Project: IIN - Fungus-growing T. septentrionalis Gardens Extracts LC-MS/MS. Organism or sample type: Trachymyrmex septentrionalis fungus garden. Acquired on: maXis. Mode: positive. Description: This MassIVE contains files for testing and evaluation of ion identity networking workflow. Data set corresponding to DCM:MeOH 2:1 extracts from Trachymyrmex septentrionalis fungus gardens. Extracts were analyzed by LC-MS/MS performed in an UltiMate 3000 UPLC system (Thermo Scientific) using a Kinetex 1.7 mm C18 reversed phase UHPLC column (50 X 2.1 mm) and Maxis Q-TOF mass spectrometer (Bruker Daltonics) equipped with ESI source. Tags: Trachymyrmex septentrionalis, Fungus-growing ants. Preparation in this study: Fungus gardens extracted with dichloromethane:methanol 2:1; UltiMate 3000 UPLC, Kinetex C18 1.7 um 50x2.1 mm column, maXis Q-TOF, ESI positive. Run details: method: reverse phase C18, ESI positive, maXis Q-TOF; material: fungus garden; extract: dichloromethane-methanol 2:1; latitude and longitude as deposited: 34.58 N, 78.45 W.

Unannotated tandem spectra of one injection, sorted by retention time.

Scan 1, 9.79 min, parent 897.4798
107.049 / 19; 149.064 / 6; 160.084 / 4; 163.110 / 23; 164.112 / 9; 173.174 / 4; 201.055 / 5; 205.122 / 24; 213.086 / 7; 219.203 / 7; 233.216 / 4; 397.158 / 4; 415.118 / 6; 415.183 / 11; 416.180 / 4; 528.298 / 4; 563.223 / 100; 564.228 / 28; 564.963 / 4; 565.212 / 5; 565.613 / 6; 581.251 / 4; 619.290 / 55; 620.277 / 21; 622.292 / 5; 675.350 / 44; 676.340 / 16; 677.373 / 7; 711.304 / 5; 712.301 / 5; 729.272 / 6; 729.332 / 6; 732.423 / 7; 767.344 / 5; 823.392 / 6; 824.355 / 4

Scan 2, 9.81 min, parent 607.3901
193.979 / 16; 251.048 / 5; 283.143 / 13; 321.119 / 9; 321.303 / 9; 322.127 / 14; 327.071 / 26; 328.083 / 21; 397.156 / 43; 447.941 / 12; 464.663 / 5; 467.237 / 48; 468.232 / 6; 469.233 / 9; 537.312 / 100; 538.313 / 55; 539.336 / 27; 545.455 / 10; 587.548 / 12; 605.465 / 10

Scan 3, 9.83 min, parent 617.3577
161.137 / 6; 201.092 / 7; 203.143 / 9; 205.130 / 6; 206.120 / 7; 215.121 / 6; 219.173 / 100; 220.002 / 5; 220.171 / 13; 256.099 / 5; 274.095 / 7; 282.277 / 5; 289.126 / 6; 309.120 / 5; 317.084 / 14; 333.114 / 26; 334.056 / 5; 335.092 / 6; 336.124 / 12; 337.126 / 5; 349.138 / 5; 351.126 / 29; 355.131 / 7; 377.201 / 5; 403.154 / 7; 403.178 / 6; 451.171 / 7; 475.172 / 8; 477.771 / 12; 477.983 / 15; 495.253 / 5; 540.013 / 6; 551.283 / 8; 569.239 / 6; 597.237 / 5; 614.496 / 6

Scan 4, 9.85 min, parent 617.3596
139.109 / 10; 149.132 / 12; 163.109 / 10; 167.995 / 11; 189.090 / 10; 208.019 / 9; 219.142 / 9; 219.174 / 100; 220.176 / 33; 231.092 / 10; 238.078 / 11; 251.056 / 13; 259.168 / 28; 260.171 / 10; 332.237 / 9; 333.111 / 25; 335.115 / 13; 336.115 / 9; 336.311 / 12; 351.122 / 22; 352.129 / 11; 353.132 / 13; 403.259 / 9; 413.975 / 10; 433.158 / 9; 471.101 / 10; 474.342 / 9; 478.002 / 10; 540.008 / 24; 549.290 / 9; 551.284 / 10; 569.298 / 21; 599.422 / 9; 614.565 / 12; 615.534 / 10; 615.586 / 12

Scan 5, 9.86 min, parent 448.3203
100.068 / 6; 135.122 / 3; 173.072 / 5; 177.168 / 3; 186.093 / 3; 209.188 / 4; 223.160 / 4; 247.247 / 7; 254.118 / 7; 256.124 / 4; 259.045 / 3; 270.152 / 4; 278.121 / 5; 282.196 / 4; 293.165 / 6; 308.201 / 10; 310.177 / 20; 311.187 / 4; 321.227 / 5; 326.207 / 5; 337.818 / 5; 338.232 / 5; 344.666 / 5; 349.215 / 5; 350.201 / 3; 366.238 / 30; 367.253 / 13; 368.249 / 5; 390.282 / 3; 392.265 / 4; 393.251 / 5; 393.282 / 6; 407.269 / 3; 433.290 / 3; 446.433 / 6; 448.321 / 100

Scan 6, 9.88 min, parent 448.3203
116.971 / 7; 128.144 / 6; 177.161 / 4; 192.111 / 6; 205.027 / 4; 237.087 / 4; 246.184 / 4; 253.139 / 5; 255.124 / 4; 283.283 / 4; 310.120 / 6; 310.176 / 7; 311.184 / 7; 326.142 / 6; 326.224 / 9; 326.325 / 5; 327.221 / 5; 338.250 / 4; 346.075 / 4; 348.230 / 4; 349.229 / 5; 350.245 / 6; 351.240 / 10; 362.277 / 5; 366.243 / 11; 366.275 / 6; 368.244 / 5; 372.162 / 5; 391.767 / 4; 403.213 / 4; 406.271 / 6; 433.292 / 20; 434.298 / 6; 445.437 / 4; 446.246 / 12; 448.319 / 100

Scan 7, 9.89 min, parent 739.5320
99.041 / 2; 102.097 / 2; 115.974 / 2; 123.118 / 2; 127.038 / 3; 135.111 / 1; 151.153 / 2; 176.132 / 2; 233.162 / 2; 242.148 / 2; 299.257 / 7; 313.275 / 4; 321.170 / 2; 321.247 / 2; 327.255 / 3; 328.063 / 2; 370.117 / 2; 457.254 / 2; 461.307 / 5; 469.286 / 2; 483.292 / 38; 483.400 / 2; 483.427 / 2; 484.248 / 1; 484.296 / 9; 485.305 / 4; 497.309 / 12; 498.313 / 5; 566.533 / 2; 569.393 / 3; 665.447 / 2; 703.451 / 1; 736.580 / 2; 737.165 / 2; 737.468 / 2; 739.533 / 100

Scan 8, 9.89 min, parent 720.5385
195.002 / 10; 195.023 / 4; 234.149 / 6; 278.141 / 12; 279.139 / 4; 324.069 / 3; 324.146 / 10; 327.078 / 9; 328.088 / 7; 341.283 / 4; 345.269 / 3; 384.152 / 5; 390.262 / 10; 436.266 / 11; 437.275 / 4; 453.209 / 11; 454.283 / 7; 468.234 / 4; 470.406 / 4; 496.296 / 26; 497.294 / 5; 502.395 / 5; 506.339 / 4; 548.393 / 10; 551.512 / 7; 565.418 / 3; 566.411 / 4; 579.355 / 7; 593.376 / 15; 608.341 / 4; 608.420 / 27; 609.418 / 28; 610.428 / 4; 622.036 / 7; 678.537 / 4; 720.541 / 100

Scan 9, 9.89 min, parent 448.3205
142.124 / 4; 152.105 / 4; 167.988 / 11; 237.085 / 3; 249.267 / 5; 254.111 / 8; 254.155 / 6; 265.251 / 3; 277.992 / 3; 282.281 / 5; 284.127 / 5; 289.095 / 3; 310.177 / 15; 311.185 / 9; 322.262 / 3; 324.238 / 3; 326.150 / 4; 338.245 / 3; 339.214 / 4; 346.664 / 5; 348.014 / 6; 349.208 / 5; 349.237 / 6; 350.218 / 4; 365.328 / 5; 366.247 / 44; 367.254 / 6; 383.011 / 3; 392.246 / 7; 394.270 / 6; 406.281 / 7; 408.284 / 3; 433.280 / 4; 434.309 / 3; 446.294 / 3; 448.320 / 100

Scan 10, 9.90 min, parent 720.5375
115.960 / 6; 195.002 / 9; 216.136 / 5; 271.210 / 5; 278.092 / 7; 278.137 / 13; 291.160 / 5; 296.126 / 5; 324.144 / 11; 325.187 / 8; 327.078 / 25; 328.074 / 5; 384.170 / 7; 390.256 / 7; 391.231 / 7; 391.273 / 6; 419.218 / 6; 436.266 / 13; 452.293 / 8; 453.222 / 28; 454.215 / 10; 467.238 / 5; 496.236 / 7; 496.286 / 31; 497.289 / 14; 498.288 / 5; 551.488 / 10; 579.358 / 14; 580.358 / 10; 593.373 / 25; 594.376 / 9; 595.376 / 5; 608.416 / 33; 609.420 / 14; 717.462 / 5; 720.540 / 100

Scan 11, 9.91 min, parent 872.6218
136.023 / 4; 164.078 / 4; 173.130 / 4; 234.118 / 7; 316.152 / 3; 318.139 / 3; 323.095 / 3; 334.160 / 3; 344.146 / 7; 349.148 / 3; 362.158 / 16; 379.180 / 4; 380.170 / 4; 433.254 / 3; 449.353 / 3; 530.952 / 3; 539.319 / 8; 589.433 / 4; 593.393 / 3; 692.400 / 3; 700.474 / 4; 701.488 / 5; 704.979 / 4; 706.347 / 3; 758.465 / 3; 760.491 / 10; 800.629 / 4; 810.591 / 5; 812.589 / 17; 813.675 / 3; 814.585 / 4; 814.649 / 4; 855.711 / 4; 870.240 / 3; 870.608 / 16; 872.618 / 100

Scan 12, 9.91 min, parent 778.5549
96.082 / 13; 109.067 / 13; 119.953 / 10; 219.049 / 10; 221.079 / 20; 222.097 / 14; 223.100 / 21; 239.085 / 14; 253.904 / 10; 261.135 / 8; 267.081 / 31; 267.162 / 12; 299.263 / 24; 301.048 / 9; 313.274 / 13; 327.079 / 29; 391.249 / 12; 453.227 / 32; 454.231 / 12; 467.232 / 15; 511.151 / 10; 537.486 / 16; 578.455 / 10; 580.356 / 11; 593.372 / 47; 594.390 / 11; 607.499 / 11; 713.456 / 10; 719.513 / 100; 720.516 / 39; 722.522 / 12; 741.508 / 15; 744.015 / 9; 775.540 / 24; 776.540 / 30; 778.553 / 19

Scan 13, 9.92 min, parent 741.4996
109.100 / 6; 141.049 / 3; 161.099 / 6; 167.052 / 6; 195.004 / 9; 222.109 / 4; 242.026 / 5; 242.130 / 3; 261.869 / 4; 268.881 / 4; 275.253 / 4; 289.222 / 5; 313.270 / 4; 327.081 / 3; 352.258 / 3; 395.318 / 4; 399.154 / 5; 408.289 / 3; 423.201 / 3; 483.297 / 21; 484.292 / 4; 497.305 / 7; 505.259 / 4; 507.845 / 3; 526.334 / 5; 551.511 / 5; 622.377 / 4; 623.431 / 3; 630.401 / 4; 659.269 / 4; 683.422 / 3; 699.600 / 4; 739.372 / 9; 739.436 / 6; 739.528 / 35; 741.503 / 100

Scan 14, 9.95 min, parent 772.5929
96.045 / 6; 110.033 / 8; 126.057 / 13; 135.080 / 6; 138.054 / 76; 139.059 / 10; 139.115 / 8; 144.068 / 12; 149.097 / 9; 161.094 / 7; 163.103 / 7; 168.064 / 37; 169.066 / 9; 179.027 / 7; 186.074 / 35; 187.081 / 15; 195.005 / 6; 204.084 / 100; 205.089 / 17; 209.072 / 9; 219.172 / 16; 246.042 / 7; 281.133 / 7; 293.190 / 15; 306.278 / 7; 310.926 / 6; 312.146 / 10; 347.247 / 7; 375.287 / 6; 399.222 / 11; 480.334 / 9; 511.354 / 40; 512.362 / 11; 513.359 / 12; 553.411 / 11; 555.424 / 21

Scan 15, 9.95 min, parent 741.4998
115.964 / 4; 179.084 / 6; 181.949 / 4; 195.002 / 16; 198.976 / 5; 199.000 / 4; 240.148 / 6; 262.114 / 4; 282.052 / 5; 311.258 / 5; 313.276 / 4; 357.143 / 4; 371.202 / 6; 374.273 / 5; 406.189 / 4; 409.180 / 5; 442.137 / 6; 483.286 / 4; 514.271 / 4; 527.265 / 6; 551.488 / 4; 551.526 / 4; 575.465 / 7; 577.496 / 6; 586.417 / 4; 595.349 / 4; 659.504 / 4; 675.355 / 8; 676.511 / 4; 709.343 / 4; 733.191 / 4; 738.982 / 4; 739.164 / 6; 739.436 / 5; 739.525 / 14; 741.496 / 100

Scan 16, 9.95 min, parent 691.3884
171.078 / 3; 364.200 / 3; 465.251 / 7; 466.230 / 3; 469.205 / 3; 577.369 / 20; 578.386 / 12; 579.374 / 6; 580.400 / 4; 650.887 / 3; 687.532 / 5; 689.497 / 100; 691.391 / 70

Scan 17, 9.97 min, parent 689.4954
107.076 / 2; 117.068 / 2; 125.092 / 2; 137.963 / 2; 167.995 / 2; 169.084 / 2; 175.105 / 2; 178.120 / 3; 188.118 / 2; 216.075 / 2; 265.243 / 3; 297.124 / 2; 333.116 / 2; 354.126 / 2; 363.177 / 2; 399.241 / 2; 417.042 / 2; 422.242 / 2; 432.196 / 3; 457.313 / 3; 465.245 / 7; 466.214 / 2; 466.247 / 5; 482.431 / 2; 503.276 / 2; 542.293 / 2; 565.336 / 3; 577.323 / 3; 577.368 / 21; 578.377 / 10; 579.420 / 2; 599.855 / 2; 629.470 / 2; 670.402 / 3; 687.563 / 3; 689.495 / 100

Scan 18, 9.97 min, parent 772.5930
101.069 / 17; 126.054 / 19; 138.055 / 100; 139.056 / 27; 144.063 / 23; 144.080 / 13; 145.071 / 16; 151.073 / 17; 167.095 / 14; 168.063 / 50; 169.131 / 16; 176.990 / 12; 186.075 / 50; 194.130 / 12; 195.001 / 14; 204.088 / 91; 205.100 / 16; 207.150 / 11; 210.077 / 17; 219.168 / 14; 219.191 / 12; 222.165 / 12; 238.075 / 14; 313.281 / 12; 319.119 / 14; 322.212 / 14; 350.196 / 22; 365.174 / 16; 391.249 / 18; 391.279 / 72; 425.279 / 15; 480.347 / 17; 512.355 / 14; 594.393 / 15; 650.452 / 16; 769.164 / 12

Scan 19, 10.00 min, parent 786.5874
107.048 / 5; 126.056 / 2; 133.098 / 3; 145.016 / 2; 219.174 / 3; 263.126 / 2; 279.081 / 3; 283.078 / 2; 305.175 / 3; 306.180 / 2; 347.040 / 4; 362.238 / 2; 438.297 / 3; 450.262 / 2; 491.171 / 3; 518.975 / 2; 560.337 / 3; 562.507 / 3; 566.244 / 3; 671.390 / 3; 673.426 / 2; 674.450 / 9; 674.561 / 3; 675.480 / 5; 715.528 / 2; 742.496 / 6; 743.465 / 2; 783.204 / 6; 783.460 / 3; 783.550 / 2; 783.859 / 3; 784.245 / 4; 784.516 / 4; 784.570 / 14; 785.032 / 3; 786.588 / 100

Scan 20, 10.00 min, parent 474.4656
107.085 / 11; 115.966 / 15; 121.099 / 13; 136.955 / 11; 137.129 / 22; 138.000 / 13; 142.119 / 7; 165.124 / 19; 167.995 / 100; 168.132 / 8; 172.120 / 8; 177.005 / 14; 178.011 / 9; 180.173 / 13; 206.104 / 12; 222.187 / 12; 252.233 / 12; 269.152 / 12; 284.267 / 13; 291.314 / 10; 294.273 / 7; 298.099 / 11; 299.264 / 12; 306.113 / 5; 308.322 / 14; 331.099 / 15; 363.159 / 9; 417.064 / 5; 419.419 / 10; 433.152 / 6; 439.206 / 12; 471.329 / 9; 472.360 / 10; 472.441 / 6; 472.490 / 9; 474.464 / 37

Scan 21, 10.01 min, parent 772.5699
126.979 / 7; 138.063 / 10; 166.093 / 6; 174.139 / 8; 176.989 / 8; 194.129 / 8; 199.091 / 8; 204.076 / 8; 207.138 / 8; 239.899 / 10; 256.093 / 7; 263.194 / 6; 276.088 / 7; 322.223 / 8; 335.220 / 31; 335.990 / 8; 363.275 / 8; 376.179 / 9; 391.247 / 7; 391.283 / 40; 392.286 / 15; 415.228 / 7; 419.139 / 9; 480.043 / 6; 519.375 / 11; 565.303 / 8; 575.436 / 8; 691.516 / 8; 693.350 / 8; 715.037 / 8; 727.216 / 8; 736.591 / 7; 769.522 / 7; 770.100 / 6; 770.534 / 8; 772.567 / 100

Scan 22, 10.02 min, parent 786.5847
98.981 / 1; 149.061 / 2; 165.162 / 2; 185.079 / 3; 190.926 / 1; 216.138 / 2; 233.132 / 2; 242.074 / 2; 257.233 / 2; 299.256 / 2; 318.132 / 2; 323.185 / 1; 333.202 / 2; 340.772 / 2; 340.847 / 2; 363.044 / 2; 376.189 / 2; 421.248 / 2; 427.220 / 1; 504.163 / 2; 560.319 / 2; 562.338 / 5; 673.445 / 2; 674.458 / 15; 675.467 / 6; 722.431 / 2; 724.021 / 2; 741.507 / 5; 742.497 / 2; 743.594 / 1; 783.565 / 6; 783.709 / 3; 783.868 / 3; 784.121 / 2; 784.570 / 16; 786.584 / 100

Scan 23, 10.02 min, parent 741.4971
124.083 / 4; 149.133 / 3; 156.987 / 4; 170.973 / 10; 182.010 / 3; 186.971 / 4; 188.963 / 4; 192.006 / 4; 195.005 / 12; 213.021 / 4; 214.021 / 4; 216.984 / 4; 230.932 / 4; 247.138 / 4; 257.309 / 4; 258.072 / 4; 264.991 / 3; 273.067 / 7; 306.139 / 4; 355.140 / 3; 483.308 / 5; 485.221 / 5; 500.168 / 4; 549.490 / 4; 555.368 / 3; 568.565 / 3; 575.338 / 5; 576.231 / 3; 580.471 / 3; 683.491 / 4; 698.478 / 3; 738.497 / 4; 738.558 / 6; 739.016 / 3; 739.492 / 100; 741.500 / 84

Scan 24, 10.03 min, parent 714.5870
117.957 / 14; 165.043 / 12; 176.989 / 13; 179.074 / 20; 189.138 / 12; 191.144 / 14; 195.000 / 23; 195.061 / 31; 197.082 / 16; 210.145 / 17; 217.029 / 11; 221.040 / 28; 223.068 / 22; 239.052 / 29; 241.069 / 100; 257.227 / 20; 327.078 / 16; 336.298 / 20; 353.093 / 12; 401.196 / 16; 403.298 / 11; 419.212 / 24; 431.146 / 12; 432.154 / 13; 453.219 / 25; 493.880 / 12; 524.490 / 13; 530.212 / 11; 546.510 / 16; 557.212 / 13; 565.339 / 46; 566.333 / 16; 591.343 / 17; 669.410 / 24; 670.399 / 18; 712.149 / 12

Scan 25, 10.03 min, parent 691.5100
302.198 / 2; 465.242 / 4; 467.261 / 6; 468.270 / 5; 468.316 / 1; 577.370 / 16; 578.378 / 4; 579.334 / 2; 579.388 / 20; 580.394 / 8; 581.392 / 3; 619.295 / 1; 689.496 / 47; 691.510 / 100

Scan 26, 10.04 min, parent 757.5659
105.069 / 6; 121.100 / 6; 128.014 / 4; 155.015 / 5; 194.997 / 8; 209.031 / 4; 215.045 / 4; 228.982 / 6; 271.100 / 4; 287.111 / 4; 314.272 / 4; 320.116 / 5; 324.911 / 4; 361.252 / 5; 388.251 / 4; 409.024 / 5; 431.261 / 4; 483.307 / 4; 515.248 / 5; 515.379 / 16; 516.360 / 4; 561.386 / 4; 565.533 / 5; 588.584 / 4; 618.037 / 5; 645.451 / 14; 646.433 / 4; 691.508 / 7; 698.379 / 4; 700.562 / 4; 753.560 / 6; 754.466 / 5; 754.543 / 9; 755.502 / 13; 755.570 / 8; 757.568 / 100

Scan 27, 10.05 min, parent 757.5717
109.115 / 5; 117.087 / 3; 173.003 / 2; 181.157 / 2; 183.087 / 2; 191.148 / 2; 195.002 / 19; 198.978 / 4; 239.067 / 2; 299.267 / 2; 431.249 / 4; 432.235 / 5; 432.266 / 4; 433.229 / 3; 471.323 / 3; 483.303 / 2; 484.294 / 4; 485.303 / 5; 511.321 / 4; 515.382 / 7; 516.394 / 8; 533.311 / 3; 543.404 / 6; 544.356 / 3; 619.405 / 2; 645.448 / 17; 646.442 / 6; 669.417 / 2; 691.512 / 7; 695.541 / 3; 753.477 / 3; 753.556 / 6; 754.555 / 20; 755.526 / 13; 755.633 / 2; 757.569 / 100

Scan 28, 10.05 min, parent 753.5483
145.049 / 3; 159.130 / 5; 164.104 / 4; 185.135 / 3; 187.030 / 3; 188.094 / 4; 198.969 / 3; 236.131 / 2; 246.928 / 3; 251.174 / 2; 271.064 / 3; 271.249 / 5; 279.139 / 3; 299.257 / 5; 305.120 / 4; 311.276 / 3; 353.161 / 3; 372.266 / 3; 431.253 / 5; 432.254 / 2; 461.327 / 2; 483.291 / 18; 484.303 / 4; 511.327 / 16; 515.376 / 3; 531.182 / 4; 537.501 / 3; 552.517 / 2; 604.554 / 2; 616.287 / 3; 622.409 / 3; 645.446 / 3; 691.505 / 3; 749.554 / 2; 751.460 / 3; 753.548 / 100

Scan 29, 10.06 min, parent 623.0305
185.953 / 4; 206.970 / 5; 289.950 / 6; 292.927 / 6; 309.949 / 7; 329.965 / 4; 331.949 / 11; 332.951 / 7; 333.950 / 5; 351.958 / 5; 352.952 / 6; 373.966 / 4; 391.975 / 4; 393.976 / 29; 395.972 / 7; 413.978 / 17; 415.974 / 15; 435.986 / 5; 455.996 / 15; 457.981 / 10; 475.994 / 20; 477.991 / 42; 478.974 / 4; 479.005 / 6; 539.912 / 5; 539.949 / 3; 540.005 / 100; 541.014 / 18; 542.005 / 4; 558.018 / 39; 621.405 / 5; 623.034 / 79

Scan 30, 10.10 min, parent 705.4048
95.088 / 8; 106.962 / 4; 133.099 / 4; 161.096 / 4; 199.985 / 4; 215.047 / 16; 271.108 / 3; 315.144 / 3; 325.196 / 5; 337.190 / 4; 376.319 / 3; 422.370 / 3; 457.224 / 3; 475.655 / 3; 492.329 / 3; 493.237 / 3; 549.307 / 5; 549.435 / 3; 550.319 / 5; 594.478 / 3; 605.433 / 4; 606.384 / 5; 606.442 / 4; 620.316 / 3; 622.046 / 4; 645.329 / 5; 645.505 / 7; 646.492 / 6; 654.223 / 5; 661.442 / 22; 662.446 / 7; 683.443 / 6; 702.525 / 5; 702.646 / 3; 703.511 / 11; 705.400 / 100
